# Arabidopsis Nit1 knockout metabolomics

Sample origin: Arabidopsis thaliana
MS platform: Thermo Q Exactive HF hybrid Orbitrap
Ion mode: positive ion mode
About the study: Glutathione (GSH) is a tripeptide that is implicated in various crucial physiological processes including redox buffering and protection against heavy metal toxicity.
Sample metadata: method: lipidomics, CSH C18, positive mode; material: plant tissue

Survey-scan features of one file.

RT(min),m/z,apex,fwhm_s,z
9.54,704.7083,2.0e6,4,1
9.54,687.6817,4.7e6,4,1
9.55,727.6742,4.4e6,3,1
9.55,896.7887,1.4e6,3,1
9.55,743.6477,5.8e5,4,1
9.56,1068.3509,4.6e6,3,1
9.56,981.8078,5.9e5,4,1
9.58,1016.8451,4.1e6,5,1
9.58,1021.8002,1.9e6,5,1
9.58,279.1528,7.7e5,3,-
9.58,749.6242,5.8e5,4,1
9.59,477.4463,8.3e5,3,1
9.59,780.6669,6.3e5,4,1
9.60,772.6977,1.3e6,3,1
9.62,133.5902,1.6e6,4,3
9.62,133.7014,1.4e6,4,3
9.62,133.8123,1.1e6,4,-
9.65,812.6389,9.4e5,4,1
9.65,795.6124,9.4e5,4,1
9.65,896.6759,6.5e5,5,1
9.67,658.6144,5.7e5,4,1
9.70,875.7115,4.2e6,4,1
9.70,901.7272,3.9e6,6,1
9.70,131.1626,2.5e6,3,-
9.71,994.8600,1.9e6,6,1
9.74,999.8161,1.3e6,6,1
9.74,731.6538,8.8e5,4,1
9.74,726.6986,6.9e5,4,1
9.80,214.1021,1.4e6,10,-
9.80,214.0743,6.3e5,24,-
9.81,922.7876,1.4e6,6,1
9.81,708.6664,6.8e5,5,1
9.81,927.7429,6.7e5,6,1
9.82,682.6512,3.7e6,7,1
9.82,966.8276,9.3e5,3,1
9.84,857.7524,2.5e6,4,1
9.84,817.7598,1.8e6,4,1
9.84,834.7865,8.5e5,4,1
9.84,673.5932,8.5e5,5,1
9.88,545.5092,1.8e6,4,1
9.88,160.0759,1.4e6,4,1
9.88,687.6069,1.0e6,8,1
9.88,818.6878,5.9e5,4,1
9.89,812.7293,3.1e6,4,1
9.89,817.6852,9.5e5,4,-
9.90,297.2582,1.3e6,3,1
9.90,257.2268,5.6e5,3,-
9.90,1148.3654,5.5e5,3,1
9.92,1142.3695,4.9e6,3,1
9.92,203.1797,1.2e6,3,1
9.92,369.3523,9.5e5,4,1
9.92,664.6041,9.2e5,4,1
9.92,191.1796,8.4e5,4,-
9.92,217.1952,6.4e5,4,-
9.92,725.5643,6.4e5,4,-
9.92,424.7941,6.3e5,5,2
9.93,214.1013,1.2e6,9,-
9.97,214.1022,1.3e6,7,-
9.99,477.4465,9.1e5,4,1
10.00,672.6303,5.4e5,5,1
10.00,779.6691,5.3e5,4,1
10.01,817.6846,8.2e5,4,1
10.02,545.5093,3.4e6,4,1
10.02,413.2669,2.7e6,6,1
10.03,209.0812,1.6e6,8,1
10.03,191.0707,1.2e6,8,1
10.03,216.9231,7.1e5,10,-
10.05,877.7271,4.0e6,4,1
10.06,851.7113,6.1e5,4,1
10.07,903.7428,1.8e6,4,1
10.07,846.7563,1.8e6,3,1
10.07,839.6698,1.6e6,3,1
10.07,710.6823,6.0e5,3,1
10.07,1011.8957,5.7e5,3,1
10.08,898.7875,4.8e6,5,1
10.08,774.7137,2.1e6,3,1
10.08,687.6092,1.4e6,3,1
10.08,670.6513,7.6e5,4,-
10.10,214.0744,6.6e5,55,-
10.12,299.2739,1.2e6,3,1
10.12,203.1798,1.1e6,3,1
10.12,217.1953,7.0e5,3,-
10.12,339.3054,6.9e5,3,1
10.12,219.2111,6.4e5,4,-
10.12,245.2271,5.9e5,4,-
10.12,690.6202,5.3e5,4,1
10.13,683.5754,5.4e6,5,1
10.13,1014.8295,4.6e6,6,1
10.13,1022.8923,1.8e6,5,1
10.13,1019.7845,1.5e6,9,1
10.13,747.6093,7.6e5,9,1
10.13,739.5804,6.2e5,4,1
10.13,271.2426,5.6e5,4,-
10.14,1024.8983,6.0e5,4,-
10.16,924.8034,3.9e6,3,1
10.16,681.6347,2.5e6,5,1
10.16,160.0760,1.9e6,4,1
10.16,929.7587,1.4e6,3,1
10.16,1027.8470,1.1e6,4,1
10.18,214.1021,1.5e6,11,-
10.18,132.1385,5.5e5,40,-
10.20,759.6852,3.1e6,3,1
10.20,686.6462,3.1e6,3,1
10.20,413.2669,1.9e6,8,-
10.21,754.7298,4.0e6,3,1
10.21,425.8021,9.1e5,5,2
10.23,790.7816,5.7e6,3,1
10.23,795.7367,5.6e5,3,1
10.23,749.6243,5.5e5,6,-
10.27,994.8582,2.5e6,6,1
10.27,999.8120,1.2e6,4,1
10.27,814.7447,5.8e5,4,1
10.30,675.6096,1.0e6,5,1
10.31,1071.9858,6.7e5,3,1
10.31,173.1556,1.6e6,4,2
10.31,173.1605,9.8e5,3,2
10.31,243.2112,7.9e5,3,-
10.31,173.4112,5.4e5,3,-
10.32,1000.8507,5.3e6,3,1
10.32,845.7167,2.2e6,3,1
10.32,713.5648,1.2e6,5,1
10.32,710.6822,1.1e6,4,1
10.32,1005.8054,1.0e6,2,1
10.32,257.2267,9.5e5,3,1
10.32,285.2581,9.1e5,4,1
10.32,161.1327,8.6e5,3,-
10.32,297.2583,8.6e5,4,-
10.32,175.1484,8.3e5,3,-
10.32,173.4064,8.0e5,3,-
10.32,327.3050,7.4e5,4,1
10.32,299.2739,7.1e5,6,-
10.32,147.1170,6.6e5,3,-
10.32,271.2425,5.6e5,4,-
10.32,562.5356,5.4e5,3,1
10.32,720.6682,5.8e5,4,-
10.35,369.3525,7.1e5,5,1
10.36,404.7786,7.0e5,5,-
10.37,203.1798,1.2e6,5,-
10.37,191.1797,8.4e5,5,-
10.37,666.6195,6.5e5,4,-
10.37,217.1953,6.2e5,5,-
10.37,367.3365,5.5e5,3,1
10.37,808.5503,1.0e6,5,1
10.42,750.7138,2.1e6,3,1
10.42,848.7720,2.0e6,3,1
10.42,755.6695,1.2e6,3,1
10.42,853.7277,1.0e6,3,1
10.42,411.4005,5.5e5,3,-
10.42,874.7876,2.6e6,3,1
10.42,413.2669,2.4e6,6,1
10.42,477.4465,2.3e6,3,1
10.42,879.7429,1.2e6,3,1
10.42,836.7299,8.6e5,5,1
10.42,216.9231,8.4e5,9,-
10.47,920.8597,5.7e5,4,1
10.48,931.7740,1.7e6,4,1
10.48,905.7591,1.1e6,7,1
10.50,926.8188,4.7e6,4,1
10.50,900.8032,2.6e6,6,1
10.50,327.3051,6.7e5,4,1
10.50,711.6067,5.3e6,4,1
10.50,689.6250,9.5e5,3,1
10.52,217.1952,6.0e5,3,-
10.52,685.5910,3.8e6,5,1
10.52,694.6514,1.9e6,4,1
10.52,203.1797,1.2e6,3,1
10.52,299.2739,1.1e6,3,1
10.52,699.6065,1.0e6,5,-
10.52,692.6358,6.4e5,4,1
10.52,339.3053,6.2e5,3,1
10.52,279.2322,6.0e5,4,1
10.52,219.2111,5.7e5,2,-
10.56,952.8346,6.5e5,5,1
10.59,880.7926,3.6e6,3,1
10.59,413.2670,2.1e6,8,1
10.59,698.6837,7.2e5,4,1
10.59,885.7482,6.5e5,3,1
10.61,790.7454,2.0e6,4,1
10.62,795.7012,7.6e5,4,-
10.63,821.7165,6.7e5,4,-
10.63,214.1021,1.6e6,29,-
10.64,410.7787,8.6e5,6,-
10.65,782.7613,2.4e6,4,1
10.65,816.7611,1.9e6,4,1
10.65,787.7166,1.5e6,4,1
10.65,409.3836,1.4e6,4,1
10.66,1022.8920,3.7e6,5,1
10.66,847.7319,3.2e6,3,1
10.66,1027.8470,1.8e6,3,1
10.66,784.5500,1.6e6,5,1
10.66,392.7787,1.1e6,6,2
10.66,749.6247,1.1e6,4,1
10.66,463.4306,5.5e5,5,1
10.68,214.1057,6.5e5,53,-
10.70,1074.0001,1.5e6,3,1
10.70,173.6596,1.4e6,2,-
10.70,299.2739,1.3e6,2,-
10.70,715.5802,1.2e6,3,1
10.70,285.2581,1.1e6,2,1
10.70,175.1489,9.8e5,2,-
10.70,243.2112,9.6e5,3,-
10.70,257.2267,9.0e5,2,-
10.70,173.6644,8.9e5,2,-
10.70,161.1327,8.1e5,3,-
10.70,479.3937,8.0e5,11,-
10.70,395.3679,7.5e5,6,-
10.70,173.9103,7.4e5,2,-
10.70,327.3050,7.4e5,4,1
10.70,203.1798,7.3e5,3,-
10.70,135.1170,7.0e5,3,-
10.70,677.6243,6.9e5,4,1
10.70,492.4055,6.8e5,11,-
10.70,147.1172,6.6e5,3,-
10.71,562.5359,1.1e6,4,1
10.71,279.1529,9.0e5,3,-
10.71,795.7005,8.4e5,5,1
10.74,141.0007,4.6e6,51,-
10.74,880.7922,4.6e6,3,1
10.74,778.7449,1.2e6,4,1
10.74,159.0306,9.8e5,77,-
10.75,747.6092,1.3e6,6,1
10.75,885.7473,7.1e5,3,1
10.76,992.8447,4.6e6,10,1
10.76,997.8002,1.9e6,8,1
10.76,824.7720,5.3e5,3,-
10.78,856.7918,9.7e5,4,-
10.80,857.7956,6.6e5,4,-
10.81,409.3835,1.0e6,5,1
10.81,749.6969,6.9e5,4,1
10.81,902.8189,1.9e6,4,1
10.81,907.7744,9.6e5,4,1
10.81,876.8031,6.9e5,6,1
10.82,928.8347,1.7e6,9,1
10.82,830.7767,1.4e6,4,1
10.82,933.7907,7.6e5,8,-
10.83,214.1022,1.4e6,10,-
10.84,132.1385,6.4e5,63,-
10.87,424.7943,1.9e6,5,2
10.89,413.2670,3.1e6,23,-
10.89,209.0812,1.7e6,6,1
10.89,191.0707,1.4e6,8,1
10.89,954.8502,1.3e6,5,1
10.89,848.5816,7.9e5,5,1
10.89,167.0342,7.2e5,8,-
10.89,959.8055,6.4e5,4,1
10.89,411.7865,1.2e6,4,2
10.90,934.7936,5.8e5,8,-
10.92,701.6225,7.8e5,4,1
10.92,696.6670,5.9e5,4,-
10.94,978.8657,3.7e6,4,1
10.94,983.8213,9.4e5,4,1
10.95,939.9127,9.0e5,4,1
10.95,890.7639,6.2e5,4,1
10.95,613.5720,1.3e6,4,-
10.95,868.8290,1.3e6,3,-
10.95,806.5351,9.5e5,6,1
10.96,279.1528,9.6e5,3,-
10.97,403.7709,7.8e5,5,2
10.97,423.3994,6.7e5,5,1
10.97,913.7791,2.1e6,5,1
10.97,830.7769,9.3e5,4,1
10.97,614.5753,6.9e5,4,-
10.99,214.0804,1.9e6,68,-
10.99,279.1457,5.4e5,41,-
11.01,871.8057,6.6e5,2,1
11.01,870.8044,6.2e5,6,-
11.03,844.7922,9.7e5,6,1
11.03,327.3052,7.6e5,4,1
11.05,810.7927,1.1e6,4,1
11.05,562.5357,1.1e6,4,1
11.05,395.3680,7.6e5,5,1
11.05,839.7058,6.0e5,5,1
11.05,463.4305,8.1e5,4,1
11.05,815.7480,7.8e5,4,1
11.05,325.2896,5.4e5,4,-
11.08,226.9517,9.5e5,54,-
11.08,850.5978,8.3e5,5,1
11.08,780.7607,9.9e5,4,1
11.10,425.8022,2.5e6,5,2
11.10,913.7793,1.3e6,4,1
11.10,144.1750,7.5e5,141,-
11.11,908.8237,5.2e6,4,1
11.11,130.1615,5.7e5,16,-
11.14,397.3837,2.3e6,4,1
11.14,214.1020,1.5e6,21,-
11.15,562.5360,9.9e5,4,1
11.15,327.3052,7.2e5,3,1
11.16,1020.8767,5.5e6,6,1
11.16,953.8109,2.5e6,4,1
11.16,1025.8320,2.0e6,7,1
11.16,747.6094,1.6e6,6,1
11.16,930.8508,1.4e6,5,-
11.16,681.6349,1.0e6,4,-
11.16,904.8348,8.2e5,6,1
11.16,682.6387,7.8e5,3,1
11.18,956.8664,1.5e6,4,1
11.18,931.8540,9.8e5,5,-
11.18,1000.8502,1.1e6,3,1
11.20,808.5507,2.5e6,3,1
11.20,404.7788,1.9e6,5,2
11.20,961.8216,6.4e5,3,1
11.20,935.8056,5.8e5,5,1
11.22,214.1022,1.5e6,32,-
11.22,236.0731,1.5e6,40,-
11.23,141.0007,4.5e6,24,1
11.23,219.0479,9.2e5,144,1
11.23,214.0744,5.8e5,19,-
11.24,858.8081,2.2e6,3,1
11.24,863.7630,5.5e5,3,1
11.25,884.8231,7.1e5,4,1
11.28,915.7945,3.7e6,4,1
11.28,613.5720,2.0e6,4,1
11.29,722.6826,4.4e6,3,1
11.29,1006.8969,2.3e6,4,1
11.29,727.6380,2.1e6,4,1
11.29,424.7944,1.0e6,5,2
11.29,380.2801,8.8e5,136,-
11.29,630.5987,6.3e5,4,1
11.29,1011.8520,5.6e5,4,1
11.32,846.8080,5.2e6,3,1
11.32,851.7637,8.9e5,4,1
11.32,411.7864,7.1e5,4,2
11.32,826.5974,6.7e5,5,1
11.32,551.5560,6.5e5,4,1
11.32,413.8020,1.3e6,5,2
11.35,414.2704,8.4e5,9,1
11.35,369.3528,5.5e5,5,1
11.36,858.8081,1.7e6,4,1
11.37,216.9231,8.2e5,53,-
11.38,903.7945,1.6e6,4,1
11.40,915.7946,1.9e6,3,1
11.40,613.5722,9.2e5,4,1
11.41,214.1057,6.2e5,20,-
11.43,392.7786,2.8e6,4,2
11.43,784.5503,4.4e6,4,1
11.43,545.5093,3.3e6,3,1
11.43,846.8082,3.1e6,3,1
11.43,191.0707,1.3e6,9,-
11.43,851.7633,1.0e6,3,1
11.44,950.8735,7.6e5,4,1
11.49,681.6348,5.7e6,4,1
11.49,698.6613,1.9e6,4,1
11.49,997.8153,1.1e6,5,1
11.49,244.2170,8.2e5,4,2
11.49,244.4677,6.1e5,4,-
11.50,425.8020,1.3e6,5,2
11.50,1004.9069,9.1e5,5,1
11.50,1003.8974,8.5e5,5,-
11.53,880.8345,5.7e5,3,1
11.57,397.3836,6.7e5,4,1
11.58,279.1416,5.5e5,137,-
11.61,891.7945,1.7e6,3,1
11.62,912.8548,2.9e6,4,1
11.62,367.2680,1.1e6,102,-
11.62,404.7786,9.8e5,5,2
11.62,848.8233,5.6e6,3,1
11.62,613.5721,1.7e6,3,1
11.62,1059.0008,1.2e6,5,1
11.62,808.5503,1.1e6,6,1
11.62,279.1525,8.9e5,3,-
11.62,551.5560,8.5e5,3,1
11.62,630.5986,8.0e5,3,-
11.64,1016.9176,3.2e6,4,1
11.64,745.6273,9.0e5,7,1
11.64,367.4090,8.8e5,4,-
11.64,447.3478,5.3e5,13,-
11.65,378.1727,5.9e5,6,-
11.66,304.2080,7.1e5,6,-
11.66,161.1327,5.1e6,5,1
11.66,243.2111,4.8e6,6,1
11.66,147.1170,4.3e6,5,-
11.66,175.1484,3.3e6,5,-
11.66,257.2267,2.9e6,5,1
11.66,219.2111,2.4e6,4,-
11.66,149.1328,2.3e6,4,-
11.66,233.2268,1.8e6,5,-
11.66,189.1640,1.7e6,5,-
11.66,229.1955,1.7e6,6,-
11.66,217.1953,1.5e6,6,-
11.66,708.6733,1.4e6,5,-
11.66,273.2580,1.4e6,6,-
11.66,313.2893,1.4e6,5,-
11.66,247.2424,1.2e6,5,-
11.66,215.1798,1.2e6,5,-
11.66,205.1955,1.2e6,5,-
11.66,285.2581,1.2e6,5,-
11.66,751.7076,9.0e5,3,-
11.66,299.2736,8.8e5,3,-
11.66,737.6963,7.1e5,4,1
11.66,261.2582,6.4e5,2,-
11.66,301.2893,5.7e5,6,-
11.66,371.3062,5.4e5,3,-
11.67,135.1170,3.3e6,5,1
11.67,181.1710,3.2e6,6,2
11.67,203.1797,2.2e6,5,1
11.67,181.1762,2.1e6,6,-
11.67,259.2424,1.9e6,5,1
11.67,181.4218,1.8e6,5,-
11.67,287.2737,1.8e6,5,-
11.67,181.4269,1.1e6,5,-
